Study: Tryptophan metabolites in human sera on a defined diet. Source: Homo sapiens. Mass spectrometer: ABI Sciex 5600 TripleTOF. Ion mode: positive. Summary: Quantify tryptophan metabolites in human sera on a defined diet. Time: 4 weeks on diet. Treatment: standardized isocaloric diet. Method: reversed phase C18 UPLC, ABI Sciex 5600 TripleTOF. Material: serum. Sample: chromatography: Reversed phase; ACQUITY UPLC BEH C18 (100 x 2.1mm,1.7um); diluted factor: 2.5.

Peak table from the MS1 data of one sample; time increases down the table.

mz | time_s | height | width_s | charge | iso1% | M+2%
155.123 | 410 | 6.5e2 | 9 | - | - | -
184.153 | 412 | 2.7e3 | 11 | - | - | -
224.151 | 412 | 1.6e3 | 14 | - | - | -
186.077 | 412 | 1.2e3 | 23 | - | - | -
165.989 | 412 | 8.6e2 | 11 | - | - | -
124.976 | 412 | 8.4e2 | 46 | - | - | -
273.198 | 419 | 8.4e2 | 14 | - | - | -
241.095 | 421 | 1.2e3 | 9 | - | - | -
133.096 | 433 | 1.1e3 | 7 | - | - | -
181.116 | 433 | 8.2e2 | 7 | - | - | -
301.155 | 433 | 6.5e2 | 16 | - | - | -
130.077 | 435 | 4.2e3 | 11 | - | - | -
132.057 | 435 | 7.6e2 | 9 | - | - | -
185.134 | 439 | 1.6e3 | 11 | 1 | 9 | -
311.182 | 442 | 2.8e3 | 11 | - | - | -
271.184 | 442 | 2.5e3 | 11 | - | - | -
195.119 | 444 | 9.8e2 | 9 | - | - | -
171.118 | 446 | 6.8e3 | 7 | - | - | -
125.107 | 446 | 5.5e3 | 7 | - | - | -
211.116 | 446 | 5.5e3 | 7 | - | - | -
273.200 | 446 | 3.9e3 | 11 | - | - | -
283.082 | 446 | 3.8e3 | 7 | - | - | -
169.103 | 446 | 2.8e3 | 14 | - | - | -
97.109 | 446 | 1.9e3 | 7 | - | - | -
157.101 | 446 | 9.5e2 | 12 | - | - | -
123.091 | 446 | 7.9e2 | 9 | - | - | -
153.106 | 446 | 7.4e2 | 9 | - | - | -
255.149 | 451 | 2.0e4 | 12 | 1 | 17 | -
215.151 | 451 | 1.6e4 | 14 | 1 | 17 | 2
233.164 | 451 | 4.1e3 | 9 | - | - | -
129.066 | 451 | 2.7e3 | 9 | - | - | -
327.115 | 451 | 2.2e3 | 11 | - | - | -
286.084 | 451 | 1.7e3 | 16 | - | - | -
101.068 | 451 | 1.3e3 | 9 | - | - | -
197.138 | 451 | 1.2e3 | 18 | - | - | -
111.053 | 451 | 1.1e3 | 9 | - | - | -
271.121 | 451 | 9.4e2 | 9 | - | - | -
310.238 | 453 | 6.9e3 | 11 | 1 | 22 | -
300.179 | 456 | 8.3e2 | 18 | - | - | -
273.200 | 460 | 3.1e4 | 7 | - | - | -
313.198 | 460 | 2.5e4 | 7 | - | - | -
255.188 | 460 | 1.8e4 | 7 | 1 | 21 | -
317.226 | 460 | 3.4e3 | 7 | - | - | -
169.103 | 460 | 2.7e3 | 7 | - | - | -
152.031 | 460 | 2.5e3 | 7 | - | - | -
123.091 | 460 | 1.3e3 | 7 | - | - | -
151.090 | 460 | 7.0e2 | 9 | - | - | -
95.093 | 460 | 6.6e2 | 9 | - | - | -
195.121 | 462 | 9.1e2 | 9 | - | - | -
299.182 | 469 | 3.5e3 | 9 | - | - | -
259.184 | 469 | 2.7e3 | 7 | - | - | -
145.944 | 469 | 6.6e2 | 53 | - | - | -
352.354 | 472 | 7.6e2 | 30 | - | - | -
361.263 | 472 | 7.1e2 | 21 | - | - | -
479.340 | 472 | 6.7e2 | 9 | - | - | -
311.183 | 472 | 6.6e2 | 9 | - | - | -
139.124 | 474 | 1.5e3 | 9 | - | - | -
333.183 | 478 | 1.6e4 | 7 | - | - | -
195.120 | 483 | 9.7e2 | 7 | - | - | -
109.110 | 485 | 8.5e2 | 9 | - | - | -
405.295 | 485 | 7.8e2 | 9 | 1 | 38 | -
222.135 | 485 | 7.7e2 | 9 | - | - | -
198.170 | 488 | 2.5e3 | 7 | - | - | -
267.151 | 488 | 9.3e2 | 9 | 1 | 13 | -
192.120 | 492 | 8.0e2 | 7 | - | - | -
269.204 | 497 | 8.5e2 | 7 | - | - | -
139.125 | 501 | 1.5e3 | 9 | - | - | -
333.183 | 506 | 2.1e4 | 7 | - | - | -
98.969 | 508 | 6.4e2 | 18 | - | - | -
367.184 | 511 | 2.4e3 | 11 | - | - | -
251.154 | 511 | 6.9e2 | 9 | - | - | -
327.217 | 515 | 2.6e3 | 16 | - | - | -
273.200 | 515 | 7.6e2 | 28 | 1 | 27 | -
130.077 | 518 | 7.5e2 | 9 | - | - | -
233.012 | 518 | 7.4e2 | 9 | - | - | -
229.168 | 520 | 1.3e5 | 9 | - | - | -
269.166 | 520 | 1.0e5 | 9 | 1 | 16 | 2
230.172 | 520 | 4.8e4 | 9 | 1 | 9 | -
171.119 | 520 | 1.5e4 | 9 | - | - | -
247.182 | 520 | 1.4e4 | 9 | 1 | 12 | -
125.107 | 520 | 6.4e3 | 9 | - | - | -
211.156 | 520 | 2.4e3 | 9 | 1 | 15 | -
97.109 | 520 | 1.9e3 | 9 | - | - | -
228.449 | 520 | 1.7e3 | 16 | - | - | -
153.106 | 520 | 9.3e2 | 9 | - | - | -
341.133 | 520 | 7.9e2 | 14 | - | - | -
215.082 | 520 | 6.5e2 | 9 | - | - | -
107.095 | 520 | 6.4e2 | 9 | - | - | -
301.105 | 522 | 1.5e3 | 14 | - | - | -
200.186 | 524 | 1.3e3 | 9 | - | - | -
185.136 | 524 | 6.6e2 | 12 | - | - | -
229.168 | 529 | 9.1e4 | 7 | 1 | 16 | -
269.166 | 529 | 7.3e4 | 7 | 1 | 15 | -
300.101 | 529 | 8.4e3 | 16 | - | - | -
171.119 | 529 | 6.6e3 | 9 | 1 | 10 | -
125.108 | 529 | 3.2e3 | 9 | - | - | -
303.110 | 529 | 1.6e3 | 14 | - | - | -
291.152 | 529 | 1.2e3 | 11 | - | - | -
341.133 | 529 | 1.1e3 | 9 | - | - | -
97.109 | 529 | 9.5e2 | 7 | - | - | -
295.186 | 529 | 6.9e2 | 16 | - | - | -
464.249 | 531 | 1.3e3 | 7 | 1 | 23 | -
314.269 | 536 | 1.9e3 | 14 | 1 | 29 | -
222.171 | 543 | 1.8e3 | 14 | - | - | -
200.186 | 543 | 1.5e3 | 11 | 1 | 14 | -
130.978 | 550 | 2.1e3 | 14 | - | - | -
112.966 | 550 | 1.3e3 | 16 | - | - | -
463.345 | 550 | 7.9e2 | 16 | - | - | -
98.970 | 550 | 7.4e2 | 16 | - | - | -
358.301 | 550 | 6.6e2 | 9 | - | - | -
341.235 | 552 | 2.4e3 | 14 | - | - | -
119.096 | 552 | 1.0e3 | 9 | - | - | -
212.188 | 559 | 5.4e3 | 7 | - | - | -
281.169 | 559 | 7.0e2 | 16 | - | - | -
252.186 | 561 | 2.6e3 | 9 | - | - | -
295.186 | 561 | 2.5e3 | 9 | - | - | -
273.200 | 561 | 9.0e2 | 11 | - | - | -
223.119 | 566 | 2.5e3 | 7 | 1 | 17 | -
209.139 | 566 | 1.9e3 | 7 | 1 | 16 | -
315.214 | 566 | 6.7e2 | 18 | - | - | -
124.976 | 568 | 7.1e2 | 41 | - | - | -
352.288 | 570 | 2.1e3 | 14 | 1 | 20 | -
186.077 | 573 | 8.6e2 | 14 | 1 | 20 | 23
301.236 | 575 | 5.4e3 | 14 | - | - | -
341.233 | 575 | 4.7e3 | 21 | - | - | -
68.016 | 575 | 1.2e3 | 60 | - | - | -
225.172 | 580 | 7.7e2 | 11 | - | - | -
283.184 | 582 | 2.4e4 | 7 | 1 | 16 | -
243.186 | 582 | 1.7e4 | 7 | - | - | -
157.101 | 582 | 1.9e3 | 9 | - | - | -
355.149 | 582 | 7.6e2 | 11 | - | - | -
229.168 | 584 | 1.5e3 | 9 | - | - | -
328.286 | 584 | 1.3e3 | 16 | 1 | 35 | -
327.216 | 591 | 9.9e3 | 16 | 1 | 29 | 9
350.296 | 591 | 8.2e2 | 21 | - | - | -
243.186 | 593 | 8.5e3 | 7 | 1 | 25 | -
287.218 | 593 | 5.9e3 | 11 | 1 | 30 | -
284.188 | 593 | 1.9e3 | 11 | - | - | -
214.203 | 596 | 7.8e2 | 11 | - | - | -
225.135 | 600 | 2.8e3 | 9 | - | - | -
185.137 | 600 | 2.2e3 | 9 | 1 | 3 | -
315.171 | 600 | 1.2e3 | 14 | - | - | -
125.107 | 600 | 1.2e3 | 9 | - | - | -
331.246 | 600 | 6.9e2 | 11 | - | - | -
199.154 | 603 | 1.6e3 | 7 | - | - | -
239.153 | 603 | 8.4e2 | 14 | - | - | -
153.143 | 603 | 8.2e2 | 9 | - | - | -
223.194 | 603 | 6.4e2 | 7 | - | - | -
350.273 | 616 | 7.8e2 | 30 | - | - | -
327.216 | 619 | 4.7e3 | 14 | - | - | -
229.169 | 619 | 7.4e2 | 11 | - | - | -
287.220 | 619 | 6.7e2 | 9 | - | - | -
295.186 | 621 | 1.4e3 | 18 | - | - | -
315.170 | 621 | 8.8e2 | 12 | 1 | 28 | -
277.072 | 623 | 1.8e4 | 7 | - | - | -
54.012 | 623 | 1.4e4 | 55 | - | - | -
317.248 | 623 | 5.9e3 | 14 | - | - | -
237.136 | 623 | 3.6e3 | 9 | - | - | -
330.303 | 623 | 2.7e3 | 9 | - | - | -
215.151 | 623 | 2.3e3 | 9 | - | - | -
255.188 | 623 | 9.9e2 | 16 | - | - | -
383.249 | 623 | 6.8e2 | 11 | - | - | -
236.189 | 626 | 4.4e3 | 14 | 1 | 18 | -
214.203 | 626 | 3.1e3 | 14 | 1 | 16 | -
197.175 | 626 | 1.1e3 | 14 | 1 | 16 | -
213.169 | 626 | 8.8e2 | 12 | - | - | -
226.205 | 628 | 1.5e4 | 7 | - | - | -
266.203 | 628 | 1.0e4 | 7 | - | - | -
244.218 | 628 | 5.1e3 | 7 | - | - | -
208.192 | 628 | 8.9e2 | 7 | - | - | -
352.287 | 633 | 8.9e2 | 32 | - | - | -
279.189 | 639 | 7.6e2 | 23 | - | - | -
387.248 | 642 | 1.5e3 | 18 | - | - | -
427.247 | 644 | 3.8e3 | 9 | 1 | 39 | -
342.304 | 644 | 2.6e3 | 9 | - | - | -
369.236 | 644 | 2.4e3 | 12 | - | - | -
124.976 | 644 | 9.3e2 | 53 | - | - | -
297.201 | 649 | 5.8e4 | 9 | 1 | 25 | -
257.203 | 649 | 4.8e4 | 9 | - | - | -
275.216 | 649 | 3.1e4 | 9 | 1 | 24 | -
258.207 | 649 | 1.5e4 | 9 | - | - | -
171.119 | 649 | 5.0e3 | 9 | - | - | -
125.108 | 649 | 2.7e3 | 11 | - | - | -
239.191 | 649 | 2.4e3 | 9 | - | - | -
221.178 | 649 | 9.9e2 | 9 | - | - | -
328.134 | 651 | 6.1e3 | 9 | 1 | 25 | -
320.280 | 651 | 3.1e3 | 9 | - | - | -
181.105 | 653 | 3.6e3 | 11 | - | - | -
301.235 | 653 | 1.1e3 | 16 | - | - | -
290.302 | 658 | 1.2e3 | 9 | - | - | -
341.234 | 660 | 2.8e3 | 21 | - | - | -
455.281 | 660 | 2.4e3 | 16 | 1 | 20 | -
246.179 | 660 | 1.9e3 | 12 | - | - | -
158.977 | 660 | 1.5e3 | 14 | - | - | -
96.969 | 660 | 1.4e3 | 14 | - | - | -
215.151 | 660 | 1.2e3 | 16 | - | - | -
448.361 | 660 | 1.2e3 | 9 | - | - | -
386.336 | 660 | 8.5e2 | 21 | - | - | -
412.334 | 660 | 7.9e2 | 9 | - | - | -
397.269 | 660 | 7.4e2 | 23 | - | - | -
122.107 | 660 | 6.5e2 | 9 | - | - | -
297.202 | 662 | 1.2e4 | 9 | - | - | -
257.204 | 662 | 1.1e4 | 9 | - | - | -
255.235 | 662 | 2.7e3 | 7 | - | - | -
415.282 | 662 | 1.6e3 | 21 | - | - | -
336.290 | 667 | 1.8e3 | 12 | 1 | 19 | -
383.253 | 667 | 1.4e3 | 7 | 1 | 21 | -
296.292 | 667 | 1.0e3 | 12 | 1 | 34 | -
441.263 | 669 | 4.8e3 | 9 | 1 | 25 | 6
283.185 | 669 | 2.2e3 | 7 | 1 | 20 | -
401.265 | 669 | 1.9e3 | 9 | 1 | 19 | -
369.269 | 669 | 1.9e3 | 11 | - | - | -
243.186 | 669 | 8.1e2 | 7 | - | - | -
302.249 | 674 | 3.5e3 | 7 | - | - | -
357.320 | 674 | 1.6e3 | 9 | - | - | -
354.304 | 674 | 7.0e2 | 16 | - | - | -
242.310 | 676 | 8.6e2 | 7 | - | - | -
397.230 | 679 | 8.8e2 | 14 | - | - | -
207.160 | 679 | 6.4e2 | 7 | - | - | -
296.292 | 690 | 1.0e3 | 16 | 1 | 33 | -
441.264 | 692 | 2.9e3 | 14 | - | - | -
485.294 | 692 | 1.8e3 | 11 | - | - | -
401.265 | 692 | 1.0e3 | 14 | - | - | -
445.296 | 692 | 7.9e2 | 11 | - | - | -
356.322 | 695 | 2.0e3 | 14 | - | - | -
369.269 | 695 | 1.7e3 | 11 | - | - | -
414.349 | 695 | 1.3e3 | 16 | - | - | -
432.362 | 697 | 3.1e3 | 9 | 1 | 34 | -
158.169 | 697 | 2.0e3 | 7 | - | - | -
310.273 | 699 | 1.1e3 | 14 | - | - | -
228.220 | 702 | 6.3e3 | 9 | 1 | 21 | 3
250.205 | 702 | 4.9e3 | 9 | 1 | 18 | -
211.191 | 702 | 1.4e3 | 9 | - | - | -
193.179 | 702 | 1.1e3 | 14 | - | - | -
268.218 | 702 | 7.6e2 | 9 | - | - | -
229.168 | 704 | 3.1e3 | 11 | - | - | -
355.250 | 706 | 3.1e4 | 11 | 1 | 20 | 4
315.252 | 706 | 1.7e4 | 11 | 1 | 20 | -
378.329 | 706 | 9.3e2 | 16 | - | - | -
257.204 | 706 | 7.2e2 | 11 | - | - | -
371.225 | 706 | 6.5e2 | 16 | - | - | -
336.289 | 708 | 2.1e3 | 7 | - | - | -
145.136 | 711 | 3.6e3 | 9 | - | - | -
429.300 | 711 | 3.5e3 | 9 | - | - | -
257.099 | 711 | 1.8e3 | 9 | - | - | -
411.287 | 711 | 1.7e3 | 11 | - | - | -
499.312 | 711 | 1.4e3 | 7 | - | - | -
459.313 | 711 | 6.5e2 | 23 | - | - | -
311.218 | 713 | 2.5e4 | 7 | - | - | -
271.221 | 713 | 1.3e4 | 7 | - | - | -
289.234 | 713 | 8.1e3 | 7 | - | - | -
411.249 | 715 | 1.3e3 | 9 | - | - | -
255.187 | 720 | 1.4e3 | 9 | - | - | -
277.171 | 720 | 1.2e3 | 14 | - | - | -
211.155 | 720 | 1.2e3 | 9 | - | - | -
251.153 | 720 | 8.3e2 | 9 | - | - | -
455.280 | 722 | 5.1e3 | 9 | 1 | 33 | -
336.290 | 722 | 2.3e3 | 9 | 1 | 24 | -
415.283 | 722 | 2.2e3 | 9 | 1 | 20 | -
296.292 | 722 | 1.1e3 | 11 | - | - | -
358.337 | 722 | 1.0e3 | 16 | 1 | 30 | -
311.219 | 727 | 2.6e3 | 11 | - | - | -
334.274 | 729 | 3.1e3 | 18 | 1 | 21 | -
271.220 | 729 | 2.3e3 | 11 | - | - | -
257.203 | 729 | 1.6e3 | 9 | - | - | -
441.301 | 729 | 1.0e3 | 11 | 1 | 23 | -
481.299 | 729 | 8.1e2 | 11 | - | - | -
221.177 | 729 | 7.4e2 | 11 | - | - | -
370.338 | 731 | 5.8e3 | 11 | - | - | -
359.283 | 731 | 6.7e2 | 16 | - | - | -
443.317 | 734 | 1.1e4 | 9 | - | - | -
483.315 | 734 | 1.1e4 | 7 | - | - | -
461.330 | 734 | 3.6e3 | 16 | 1 | 29 | 8
245.105 | 734 | 2.6e3 | 9 | - | - | -
149.038 | 734 | 1.7e3 | 9 | - | - | -
323.220 | 734 | 7.4e2 | 28 | 1 | 22 | -
191.126 | 734 | 7.0e2 | 14 | - | - | -
403.314 | 736 | 1.0e3 | 14 | 1 | 21 | -
350.293 | 736 | 8.7e2 | 18 | 1 | 26 | -
397.267 | 741 | 1.7e3 | 16 | - | - | -
254.239 | 741 | 1.7e3 | 16 | - | - | -
357.269 | 741 | 8.5e2 | 11 | - | - | -
355.250 | 741 | 6.5e2 | 11 | - | - | -
415.371 | 743 | 1.5e3 | 9 | - | - | -
343.322 | 743 | 8.2e2 | 32 | - | - | -
229.168 | 745 | 3.9e3 | 11 | - | - | -
369.268 | 748 | 1.2e4 | 7 | 1 | 25 | -
329.270 | 748 | 4.6e3 | 11 | 1 | 21 | -
357.321 | 748 | 2.8e3 | 25 | - | - | -
353.269 | 748 | 1.1e3 | 25 | - | - | -
342.318 | 750 | 5.7e3 | 30 | 2 | 52 | -
358.322 | 750 | 2.3e3 | 14 | - | - | -
375.331 | 750 | 2.1e3 | 11 | - | - | -
264.222 | 750 | 1.8e3 | 11 | - | - | -
242.236 | 750 | 1.6e3 | 11 | - | - | -
276.223 | 750 | 1.2e3 | 18 | - | - | -
122.107 | 750 | 1.1e3 | 18 | - | - | -
98.969 | 750 | 7.6e2 | 11 | - | - | -
395.286 | 750 | 7.1e2 | 11 | - | - | -
124.975 | 750 | 6.5e2 | 39 | - | - | -
469.296 | 752 | 6.8e3 | 9 | 1 | 28 | -
429.299 | 752 | 5.6e3 | 9 | 1 | 24 | 6
172.186 | 752 | 2.3e3 | 11 | - | - | -
355.304 | 752 | 1.6e3 | 16 | 1 | 25 | -
373.318 | 752 | 1.5e3 | 9 | 1 | 30 | -
411.283 | 752 | 1.1e3 | 9 | - | - | -
457.334 | 752 | 9.3e2 | 11 | - | - | -
350.270 | 752 | 8.3e2 | 18 | 1 | 34 | -
285.238 | 754 | 2.1e4 | 9 | - | - | -
303.251 | 754 | 1.1e4 | 7 | - | - | -
414.349 | 754 | 8.6e3 | 9 | - | - | -
432.362 | 754 | 8.5e3 | 9 | 1 | 28 | -
326.239 | 754 | 6.2e3 | 9 | - | - | -
339.309 | 754 | 7.0e2 | 18 | - | - | -
294.275 | 757 | 1.2e3 | 9 | - | - | -
381.270 | 757 | 8.2e2 | 12 | - | - | -
281.205 | 757 | 7.9e2 | 14 | - | - | -
335.276 | 757 | 7.3e2 | 39 | - | - | -
312.288 | 757 | 7.2e2 | 9 | - | - | -
277.210 | 759 | 1.2e3 | 9 | - | - | -
333.244 | 759 | 1.2e3 | 7 | - | - | -
339.217 | 761 | 1.1e4 | 9 | - | - | -
327.046 | 761 | 1.1e3 | 11 | - | - | -
349.030 | 761 | 1.1e3 | 9 | - | - | -
329.043 | 761 | 1.0e3 | 14 | - | - | -
450.374 | 764 | 1.2e4 | 7 | 1 | 34 | -
251.155 | 764 | 4.9e3 | 7 | - | - | -
472.359 | 764 | 3.7e3 | 9 | - | - | -
378.284 | 766 | 1.3e4 | 9 | 1 | 22 | -
439.282 | 766 | 1.1e4 | 7 | - | - | -
483.314 | 766 | 8.4e3 | 9 | 1 | 28 | -
443.316 | 766 | 6.9e3 | 9 | 1 | 25 | -
417.298 | 766 | 4.0e3 | 7 | 1 | 27 | -
229.167 | 766 | 4.0e3 | 9 | - | - | -
311.218 | 766 | 2.3e3 | 7 | 1 | 19 | -
411.284 | 766 | 2.3e3 | 9 | 1 | 22 | -
371.285 | 766 | 1.7e3 | 7 | 1 | 19 | -
461.329 | 766 | 1.4e3 | 9 | - | - | -
478.355 | 766 | 1.1e3 | 7 | - | - | -
451.284 | 766 | 9.6e2 | 9 | - | - | -
262.282 | 766 | 9.4e2 | 9 | - | - | -
286.176 | 768 | 1.3e4 | 9 | - | - | -
308.161 | 768 | 5.2e3 | 7 | 1 | 21 | -
241.206 | 768 | 1.0e3 | 16 | - | - | -
384.289 | 771 | 3.7e4 | 7 | 1 | 14 | -
257.203 | 771 | 2.6e3 | 9 | 1 | 18 | -
448.396 | 771 | 1.3e3 | 9 | - | - | -
463.288 | 773 | 4.7e4 | 7 | 1 | 35 | -
287.233 | 773 | 3.0e3 | 7 | - | - | -
461.362 | 773 | 2.2e3 | 9 | - | - | -
417.331 | 773 | 2.1e3 | 9 | - | - | -
314.305 | 773 | 9.2e2 | 32 | - | - | -
292.259 | 773 | 6.7e2 | 16 | 1 | 28 | -
395.347 | 773 | 6.6e2 | 7 | - | - | -
356.393 | 775 | 2.0e3 | 9 | - | - | -
373.300 | 775 | 9.4e2 | 12 | - | - | -
336.290 | 780 | 2.0e3 | 34 | 1 | 31 | -
296.292 | 780 | 1.1e3 | 23 | 1 | 24 | -
329.269 | 780 | 7.4e2 | 14 | - | - | -
195.158 | 780 | 7.2e2 | 9 | - | - | -
497.332 | 782 | 1.8e4 | 7 | 1 | 29 | -
457.334 | 782 | 1.3e4 | 7 | 1 | 28 | 8
339.254 | 782 | 8.1e3 | 7 | - | - | -
299.256 | 782 | 5.3e3 | 12 | - | - | -
295.224 | 782 | 3.9e3 | 12 | - | - | -
256.256 | 782 | 2.6e3 | 9 | 1 | 16 | -
338.306 | 782 | 2.5e3 | 21 | - | - | -
475.347 | 782 | 2.4e3 | 12 | - | - | -
298.308 | 782 | 1.9e3 | 14 | - | - | -
278.241 | 782 | 1.9e3 | 12 | - | - | -
316.321 | 782 | 1.5e3 | 14 | - | - | -
375.333 | 782 | 1.4e3 | 12 | - | - | -
465.302 | 782 | 1.1e3 | 12 | - | - | -
415.261 | 784 | 2.1e4 | 9 | - | - | -
371.362 | 784 | 1.7e3 | 21 | - | - | -
343.322 | 784 | 1.5e3 | 16 | - | - | -
392.333 | 784 | 8.2e2 | 51 | - | - | -
195.122 | 787 | 2.5e3 | 9 | 1 | 11 | -
167.087 | 787 | 2.1e3 | 11 | 1 | 17 | -
184.092 | 787 | 6.8e2 | 55 | - | - | -
426.409 | 789 | 1.6e4 | 9 | - | - | -
425.306 | 789 | 1.7e3 | 14 | 1 | 24 | -
186.204 | 789 | 1.5e3 | 9 | - | - | -
478.384 | 789 | 9.0e2 | 39 | - | - | -
381.278 | 789 | 7.6e2 | 11 | - | - | -
414.318 | 789 | 7.5e2 | 48 | - | - | -
469.345 | 789 | 7.4e2 | 9 | - | - | -
385.302 | 789 | 7.2e2 | 9 | - | - | -
249.211 | 789 | 7.2e2 | 11 | - | - | -
468.365 | 791 | 1.8e4 | 9 | - | - | -
492.368 | 791 | 7.3e2 | 11 | - | - | -
491.359 | 791 | 6.7e2 | 16 | - | - | -
369.395 | 794 | 3.2e3 | 62 | - | - | -
437.249 | 794 | 1.7e3 | 9 | - | - | -
325.236 | 794 | 1.4e3 | 11 | - | - | -
339.253 | 794 | 1.1e3 | 11 | - | - | -
380.301 | 796 | 3.1e4 | 9 | - | - | -
397.302 | 796 | 3.5e3 | 9 | 1 | 27 | -
257.203 | 798 | 2.9e4 | 9 | 1 | 14 | -
445.333 | 798 | 2.5e4 | 11 | 1 | 23 | 2
